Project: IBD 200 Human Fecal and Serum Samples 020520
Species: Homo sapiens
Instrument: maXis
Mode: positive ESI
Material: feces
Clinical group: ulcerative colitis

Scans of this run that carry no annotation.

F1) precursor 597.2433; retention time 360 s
413.262   5%
466.202   5%
467.214   4%
488.184   21%
489.189   7%
535.230   5%
536.246   2%
579.227   12%
580.229   3%
597.235   100%

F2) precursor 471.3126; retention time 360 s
80.946   8%
119.085   6%
413.264   26%
414.271   8%
429.232   10%
435.123   6%
435.249   100%
436.252   21%
447.239   6%
471.308   83%

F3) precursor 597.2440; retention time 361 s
237.107   3%
413.263   4%
462.206   4%
466.204   6%
488.184   18%
489.198   5%
535.243   5%
579.218   5%
580.225   5%
597.237   100%

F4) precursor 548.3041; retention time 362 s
217.115   5%
357.682   4%
433.233   7%
434.244   4%
435.241   11%
513.288   4%
528.190   4%
530.283   16%
545.338   5%
548.300   100%

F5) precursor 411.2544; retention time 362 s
107.085   1%
119.083   1%
145.100   1%
147.116   2%
149.131   1%
197.130   1%
309.259   1%
355.265   1%
409.208   1%
411.250   100%

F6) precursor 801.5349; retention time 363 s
411.250   100%
412.253   26%
413.264   19%
414.270   4%

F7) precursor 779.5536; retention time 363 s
325.252   20%
326.254   5%
353.247   8%
355.261   6%
371.257   100%
372.260   27%
373.271   15%
389.268   21%
390.271   6%
391.282   6%

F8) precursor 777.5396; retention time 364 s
325.252   23%
326.257   6%
353.246   9%
355.262   5%
371.257   100%
372.261   28%
373.268   10%
389.267   26%
390.269   7%
391.281   5%

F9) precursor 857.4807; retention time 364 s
411.247   4%
433.230   31%
434.235   6%
437.196   5%
469.209   100%
470.213   26%
471.208   37%
471.313   5%
472.207   10%
817.500   5%

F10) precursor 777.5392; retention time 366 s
325.254   15%
326.255   7%
353.250   11%
355.263   32%
371.257   100%
372.259   27%
373.271   27%
389.268   18%
390.265   11%
437.192   8%

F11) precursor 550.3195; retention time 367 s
141.014   2%
158.017   2%
433.227   4%
435.248   6%
514.296   8%
532.302   77%
533.310   30%
534.304   8%
548.297   11%
550.313   100%

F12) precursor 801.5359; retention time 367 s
179.065   5%
367.184   4%
411.251   100%
412.254   45%
413.262   27%
414.266   12%
415.290   4%
430.268   5%
501.294   4%
548.302   4%

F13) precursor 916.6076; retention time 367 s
339.270   5%
437.188   7%
492.311   100%
493.315   30%
494.309   5%
510.320   63%
511.319   20%
526.313   5%
528.327   13%
529.339   5%

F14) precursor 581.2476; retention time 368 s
209.115   4%
261.180   4%
378.287   4%
406.187   6%
440.233   5%
485.173   4%
488.182   17%
519.244   7%
546.361   6%
581.242   100%

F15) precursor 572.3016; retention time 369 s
137.056   5%
166.089   4%
205.157   6%
308.145   8%
411.248   4%
440.231   5%
528.311   17%
529.308   9%
569.308   6%
572.295   100%

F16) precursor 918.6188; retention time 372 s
355.269   9%
374.269   6%
492.315   10%
508.295   6%
510.320   6%
526.316   100%
527.319   43%
528.324   5%
531.258   6%
570.274   11%

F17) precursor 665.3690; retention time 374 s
140.015   17%
291.079   100%
292.082   9%
297.219   10%
321.256   15%
339.267   46%
340.271   20%
437.263   10%
629.350   28%
630.339   10%

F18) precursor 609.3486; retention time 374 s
357.277   100%
358.283   17%
359.287   6%
394.773   6%
431.246   29%
432.254   8%
449.256   34%
450.257   12%
467.265   9%
609.340   50%

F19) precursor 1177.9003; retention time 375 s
357.279   77%
358.282   20%
375.289   42%
376.293   8%
393.299   7%
767.583   10%
768.588   4%
785.594   100%
786.597   55%
787.602   14%

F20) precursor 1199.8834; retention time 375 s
415.281   75%
416.285   18%
417.288   2%
433.292   5%
807.575   100%
808.579   51%
809.585   14%
810.584   3%

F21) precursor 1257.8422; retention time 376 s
473.241   100%
474.243   25%
475.239   33%
476.243   6%
829.562   5%
830.561   3%
865.534   36%
866.540   19%
867.535   15%
868.536   6%

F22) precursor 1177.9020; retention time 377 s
357.278   88%
358.282   21%
375.289   43%
376.289   10%
393.300   7%
767.583   13%
768.585   6%
785.594   100%
786.597   52%
787.598   14%

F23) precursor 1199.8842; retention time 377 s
415.281   77%
416.285   24%
417.287   3%
433.293   7%
807.576   100%
808.580   48%
809.582   16%
810.583   4%

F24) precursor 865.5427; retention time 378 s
415.283   6%
437.261   5%
471.223   41%
472.222   10%
473.238   100%
473.325   23%
474.240   41%
474.323   5%
475.233   22%
476.249   8%

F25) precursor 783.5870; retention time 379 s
337.251   24%
338.259   5%
339.266   10%
355.262   90%
356.264   26%
357.278   100%
358.281   30%
373.273   62%
374.277   16%
375.285   6%

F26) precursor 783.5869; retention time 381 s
195.135   3%
337.251   15%
339.268   7%
355.262   52%
356.266   11%
357.277   100%
358.281   21%
373.274   37%
374.279   10%
375.287   3%

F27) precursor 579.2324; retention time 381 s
149.098   5%
205.091   6%
413.268   5%
429.222   5%
436.250   5%
488.200   6%
545.147   5%
561.216   32%
562.220   11%
579.225   100%

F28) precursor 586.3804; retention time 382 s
123.040   9%
145.100   20%
159.118   15%
213.163   11%
227.177   11%
278.137   23%
281.223   14%
379.295   35%
532.343   100%
533.344   37%

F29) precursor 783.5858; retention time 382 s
261.179   4%
337.247   10%
339.266   7%
355.264   40%
356.264   6%
357.279   100%
358.283   25%
373.273   23%
591.333   4%
761.697   4%

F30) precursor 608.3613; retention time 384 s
115.074   32%
237.108   38%
566.278   44%
590.339   90%
606.345   100%

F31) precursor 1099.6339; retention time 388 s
572.295   100%
573.299   38%
574.301   9%
1099.624   13%

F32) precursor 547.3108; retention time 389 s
321.258   6%
339.267   9%
492.310   100%
493.314   22%
510.326   14%
520.781   6%
528.334   10%
529.293   6%
529.795   7%
532.304   43%

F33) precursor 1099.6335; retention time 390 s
572.293   100%
573.301   35%
574.300   5%
1095.621   3%
1099.629   14%

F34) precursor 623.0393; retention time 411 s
393.969   20%
413.975   12%
415.972   9%
455.990   18%
475.994   21%
477.989   31%
540.007   99%
541.008   11%
558.015   27%
623.032   100%

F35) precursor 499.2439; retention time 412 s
238.101   21%
306.125   9%
320.143   19%
338.155   65%
339.156   13%
346.124   6%
380.201   100%
381.203   21%
406.178   43%
407.183   12%

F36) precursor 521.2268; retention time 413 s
79.052   3%
104.106   4%
123.041   3%
184.071   20%
232.184   3%
386.117   4%
420.214   4%
428.159   8%
519.197   3%
521.223   100%

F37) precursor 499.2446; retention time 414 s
238.102   16%
306.129   10%
320.144   30%
338.154   90%
339.158   24%
346.123   8%
380.201   100%
381.205   28%
406.180   57%
407.183   14%

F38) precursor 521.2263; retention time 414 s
104.104   6%
123.036   5%
184.077   5%
189.008   5%
237.179   4%
251.099   5%
384.169   5%
428.172   7%
521.220   100%

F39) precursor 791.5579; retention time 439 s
359.293   13%
360.296   7%
415.250   77%
416.256   18%
417.248   7%
433.260   91%
434.267   27%
451.271   81%
452.273   32%
791.549   100%

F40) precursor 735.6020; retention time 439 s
149.132   13%
163.148   10%
177.161   10%
209.153   9%
223.171   10%
263.202   11%
323.270   20%
341.282   20%
359.294   100%
360.298   38%

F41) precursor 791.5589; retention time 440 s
123.040   12%
359.293   12%
415.250   77%
416.253   13%
433.262   100%
434.263   26%
435.258   11%
451.272   94%
452.274   29%
791.551   100%

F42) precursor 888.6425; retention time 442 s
323.273   2%
341.282   11%
494.325   100%
495.328   29%
496.332   3%
512.336   42%
513.337   16%
514.350   2%

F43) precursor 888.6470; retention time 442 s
323.273   3%
341.280   9%
494.325   100%
495.329   35%
496.332   8%
512.335   50%
513.339   18%
514.341   4%

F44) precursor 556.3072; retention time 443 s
123.040   5%
197.077   3%
237.111   3%
249.104   2%
251.076   2%
285.143   3%
311.140   2%
512.307   13%
513.317   3%
556.300   100%

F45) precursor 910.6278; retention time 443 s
401.189   3%
494.331   2%
500.349   2%
522.307   5%
522.815   2%
534.319   100%
535.323   36%
536.328   12%
556.307   3%
564.339   2%

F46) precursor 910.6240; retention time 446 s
421.174   4%
534.318   100%
535.322   23%
536.325   15%

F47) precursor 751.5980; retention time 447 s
135.115   4%
147.115   5%
161.130   4%
339.268   26%
340.269   4%
357.277   100%
358.281   34%
359.291   8%
375.289   22%
376.291   8%

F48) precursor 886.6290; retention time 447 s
341.280   9%
342.287   4%
477.209   9%
479.215   4%
494.327   100%
495.329   33%
496.328   6%
512.336   44%
513.339   16%
514.348   5%

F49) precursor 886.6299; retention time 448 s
341.284   13%
477.212   16%
492.307   12%
493.315   10%
494.326   100%
495.328   39%
510.319   39%
511.321   13%
512.340   41%
513.342   22%

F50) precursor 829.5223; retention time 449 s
80.947   19%
397.268   4%
399.196   5%
419.249   6%
455.231   100%
456.232   28%
457.228   39%
532.297   9%
534.317   5%
555.231   5%

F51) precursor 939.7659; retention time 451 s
339.218   3%
345.236   36%
357.231   6%
639.487   100%
640.491   39%
641.493   8%
643.477   2%

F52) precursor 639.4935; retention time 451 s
321.210   22%
322.211   7%
339.220   98%
340.225   15%
345.239   13%
357.230   100%
358.234   30%
375.241   31%
376.241   6%
639.486   22%

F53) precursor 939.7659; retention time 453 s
237.107   3%
255.125   2%
339.219   4%
345.235   24%
357.231   7%
466.214   3%
639.486   100%
640.492   30%
641.494   9%
642.500   3%

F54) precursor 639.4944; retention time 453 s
321.207   26%
322.220   8%
337.162   7%
339.219   95%
340.223   18%
345.240   12%
357.231   100%
358.232   22%
375.237   15%
639.489   22%

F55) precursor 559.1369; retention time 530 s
123.039   11%
139.079   6%
158.963   6%
181.081   7%
207.096   5%
216.922   11%
283.119   8%
295.140   7%
311.295   5%
559.131   100%

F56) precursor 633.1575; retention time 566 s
123.039   10%
137.056   5%
149.022   6%
158.965   8%
226.946   15%
293.130   5%
310.834   5%
630.477   5%
631.363   5%
633.148   100%

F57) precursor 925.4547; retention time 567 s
95.085   5%
123.041   5%
158.962   9%
237.109   8%
591.250   5%
925.444   100%

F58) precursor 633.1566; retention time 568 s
123.040   3%
137.054   4%
158.961   2%
211.104   2%
226.950   4%
242.848   2%
251.119   4%
295.143   2%
351.187   3%
633.150   100%

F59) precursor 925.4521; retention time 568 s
123.040   6%
140.068   5%
197.075   5%
209.078   5%
226.953   10%
237.109   11%
295.152   9%
925.446   100%

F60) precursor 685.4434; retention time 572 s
123.040   8%
195.098   11%
197.076   9%
226.945   7%
237.110   8%
321.172   7%
323.152   7%
377.196   6%
385.193   7%
685.436   100%

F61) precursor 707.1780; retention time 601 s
137.059   6%
200.949   13%
218.923   5%
221.116   4%
226.950   6%
237.105   4%
307.082   4%
313.124   6%
369.158   4%
707.168   100%

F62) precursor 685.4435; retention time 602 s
123.038   10%
137.053   12%
158.964   12%
181.086   10%
216.921   10%
221.113   10%
323.142   9%
352.889   8%
683.344   9%
685.437   100%

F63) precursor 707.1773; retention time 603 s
123.040   5%
200.951   19%
209.078   8%
216.921   6%
226.949   6%
295.158   4%
335.151   5%
336.928   5%
352.803   4%
707.168   100%

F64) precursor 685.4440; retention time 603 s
181.080   43%
193.083   51%
195.100   47%
200.953   83%
216.921   100%
226.952   91%
237.104   41%
323.153   34%
352.897   40%
683.556   30%

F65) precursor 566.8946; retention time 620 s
123.039   24%
193.084   9%
216.921   9%
226.951   100%
237.104   11%
279.114   9%
323.149   11%
362.923   13%
565.279   11%
565.326   10%

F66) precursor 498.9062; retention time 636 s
90.976   25%
123.040   27%
137.053   12%
158.962   70%
195.098   12%
205.046   12%
226.949   100%
237.109   12%
295.153   17%
497.235   25%

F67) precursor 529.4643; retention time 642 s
90.975   79%
123.042   26%
137.055   19%
158.962   100%
181.087   24%
200.954   34%
209.081   20%
226.949   41%
283.114   26%
527.441   26%

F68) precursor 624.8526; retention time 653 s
123.039   3%
137.055   3%
158.964   6%
216.924   5%
226.951   15%
393.965   4%
477.988   4%
540.004   14%
622.027   100%
623.030   13%

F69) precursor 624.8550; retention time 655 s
158.966   8%
193.083   5%
216.921   6%
226.950   10%
393.972   6%
477.985   5%
540.003   11%
558.016   4%
622.029   100%
623.033   15%

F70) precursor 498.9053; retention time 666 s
90.977   19%
123.040   21%
158.963   49%
181.081   10%
193.084   22%
197.079   11%
226.950   100%
237.107   16%
253.102   10%
497.229   15%

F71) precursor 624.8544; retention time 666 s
123.040   3%
158.963   8%
216.922   3%
226.951   15%
309.134   3%
415.969   3%
477.981   4%
540.001   14%
622.029   100%
623.037   18%

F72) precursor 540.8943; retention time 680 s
123.043   19%
195.102   9%
200.950   100%
216.920   11%
226.951   24%
237.105   9%
295.147   10%
336.925   22%
539.272   36%
539.323   12%

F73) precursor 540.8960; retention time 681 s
123.040   21%
137.057   9%
200.951   100%
201.957   8%
226.952   10%
295.150   18%
309.125   8%
311.142   8%
336.927   23%
539.277   35%

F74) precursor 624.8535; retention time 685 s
197.076   3%
216.923   10%
226.950   14%
237.107   3%
393.970   3%
455.984   4%
477.986   3%
540.011   8%
622.028   100%
623.035   15%

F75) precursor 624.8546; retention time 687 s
90.977   5%
123.040   4%
158.963   12%
216.921   12%
226.950   25%
477.983   4%
540.007   18%
558.018   9%
622.029   100%
623.034   25%

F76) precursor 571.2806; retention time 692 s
83.059   39%
90.975   64%
123.040   100%
137.056   30%
158.962   43%
200.951   31%
226.949   45%
237.109   32%
311.293   31%
569.315   35%

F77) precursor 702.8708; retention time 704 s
90.975   12%
158.964   23%
207.095   8%
216.923   10%
226.949   100%
253.108   8%
294.940   9%
362.923   13%
430.907   10%
699.617   7%

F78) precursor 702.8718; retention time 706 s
123.039   9%
158.964   21%
195.093   10%
200.947   9%
226.952   100%
237.109   8%
294.937   8%
362.924   18%
430.913   9%
699.627   8%

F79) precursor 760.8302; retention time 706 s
90.975   9%
123.041   15%
216.924   29%
218.922   12%
226.950   100%
352.901   14%
354.892   13%
362.926   16%
420.883   19%
430.908   10%

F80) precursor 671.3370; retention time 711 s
90.976   42%
123.040   44%
158.963   42%
181.083   30%
200.950   80%
216.922   60%
226.951   100%
336.925   66%
669.342   43%
669.582   38%

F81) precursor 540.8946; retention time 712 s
123.039   10%
181.083   12%
195.098   8%
200.951   100%
226.948   8%
237.108   13%
293.135   13%
295.154   9%
336.926   20%
539.281   13%

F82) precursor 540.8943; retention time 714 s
123.040   17%
137.057   7%
181.083   7%
200.951   100%
226.950   9%
237.109   7%
311.145   7%
336.926   29%
538.267   11%
539.279   19%

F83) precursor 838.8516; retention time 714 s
123.042   10%
179.098   11%
216.921   24%
218.927   9%
226.949   100%
294.938   10%
336.926   12%
362.925   32%
430.911   35%
498.905   9%

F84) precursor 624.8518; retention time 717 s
158.963   7%
216.921   11%
218.918   4%
226.950   22%
237.108   4%
351.172   4%
477.985   5%
540.003   14%
622.028   100%
623.026   18%

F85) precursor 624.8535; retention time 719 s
90.976   6%
158.962   11%
200.952   5%
216.921   13%
218.921   5%
226.950   24%
477.985   4%
540.006   11%
622.030   100%
623.029   16%

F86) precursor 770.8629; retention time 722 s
193.082   11%
216.925   11%
226.950   100%
235.132   8%
294.939   10%
336.926   10%
342.867   9%
362.924   40%
430.911   15%
767.726   8%

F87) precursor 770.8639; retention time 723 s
158.962   14%
181.080   15%
216.921   15%
226.950   100%
227.959   15%
298.968   9%
362.926   40%
367.173   9%
430.915   15%
767.707   9%

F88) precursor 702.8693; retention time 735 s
90.975   9%
123.041   10%
158.963   18%
200.951   11%
216.923   7%
226.950   100%
294.940   7%
362.926   22%
430.919   8%
699.624   10%

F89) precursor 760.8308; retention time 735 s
123.041   13%
153.050   10%
158.962   18%
216.919   16%
218.917   14%
226.950   100%
352.894   27%
362.924   16%
420.886   26%
422.881   15%

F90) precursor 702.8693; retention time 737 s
90.976   10%
123.038   7%
158.963   19%
181.085   6%
200.950   8%
226.949   100%
339.182   6%
362.922   14%
430.917   8%
700.630   8%

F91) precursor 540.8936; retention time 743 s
181.081   9%
197.077   7%
200.950   100%
202.958   8%
218.919   7%
226.951   14%
237.108   12%
251.128   8%
336.927   16%
539.283   19%

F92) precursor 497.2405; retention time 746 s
90.975   61%
123.041   15%
158.963   100%
179.068   9%
193.080   10%
201.861   8%
226.949   45%
283.117   8%
309.170   10%
318.793   8%

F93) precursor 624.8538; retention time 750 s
158.963   8%
200.950   5%
216.922   9%
226.951   21%
295.151   3%
477.989   4%
540.005   12%
558.014   6%
622.031   100%
623.029   12%

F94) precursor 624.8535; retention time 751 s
90.975   5%
158.962   10%
200.948   4%
216.921   11%
226.950   27%
477.987   4%
540.009   11%
558.015   4%
622.028   100%
623.030   14%

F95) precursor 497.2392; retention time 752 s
90.975   71%
123.039   12%
137.056   16%
158.963   100%
179.075   9%
181.083   11%
193.083   9%
226.951   65%
237.106   10%
251.122   9%

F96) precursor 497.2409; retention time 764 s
90.975   71%
123.040   24%
158.963   100%
159.965   11%
179.067   13%
193.085   10%
221.114   13%
226.949   46%
235.127   11%
497.239   10%

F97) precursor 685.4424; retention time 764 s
90.976   12%
123.039   22%
158.965   15%
195.098   12%
197.075   11%
216.922   33%
218.916   11%
226.950   44%
683.631   25%
685.437   100%

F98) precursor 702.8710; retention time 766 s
90.975   12%
158.960   28%
200.950   7%
209.074   6%
226.949   100%
269.132   7%
294.937   8%
362.925   11%
430.913   9%
699.635   9%

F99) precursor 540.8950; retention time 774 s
123.039   9%
195.099   8%
200.950   100%
226.955   13%
237.106   13%
251.124   7%
256.265   9%
267.123   11%
336.925   33%
539.281   17%

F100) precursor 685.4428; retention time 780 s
123.040   4%
137.057   3%
158.963   5%
200.952   3%
216.921   15%
218.919   3%
223.090   4%
226.949   17%
683.616   3%
685.438   100%

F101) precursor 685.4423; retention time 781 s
90.975   2%
123.041   6%
158.962   2%
163.070   2%
181.082   2%
211.094   2%
216.920   10%
226.950   14%
683.628   2%
685.435   100%

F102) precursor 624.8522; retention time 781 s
90.975   4%
158.963   7%
200.953   3%
216.922   8%
226.949   17%
362.925   3%
477.991   3%
540.007   8%
622.029   100%
623.034   18%

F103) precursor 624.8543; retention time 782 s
90.975   6%
158.964   10%
200.951   6%
216.923   11%
226.951   21%
477.989   4%
540.006   8%
558.030   3%
622.030   100%
623.036   16%

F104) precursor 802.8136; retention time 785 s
90.976   9%
158.962   26%
200.952   28%
216.921   7%
226.951   100%
336.925   9%
352.903   7%
394.885   15%
404.920   9%
430.920   13%

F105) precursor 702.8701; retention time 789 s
90.976   3%
158.963   16%
226.950   100%
227.953   4%
294.938   7%
336.926   2%
362.925   23%
430.912   10%

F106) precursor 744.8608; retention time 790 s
83.059   12%
90.976   5%
158.963   6%
200.951   100%
226.951   34%
268.938   6%
336.926   91%
404.912   28%
472.897   10%
540.890   5%

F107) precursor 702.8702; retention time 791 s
90.976   5%
158.962   17%
226.950   100%
294.939   4%
362.924   28%
363.931   2%
430.914   10%

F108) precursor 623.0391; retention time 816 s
393.970   14%
413.972   9%
415.970   11%
455.985   14%
475.992   19%
477.989   35%
540.005   87%
541.004   9%
558.014   31%
623.032   100%
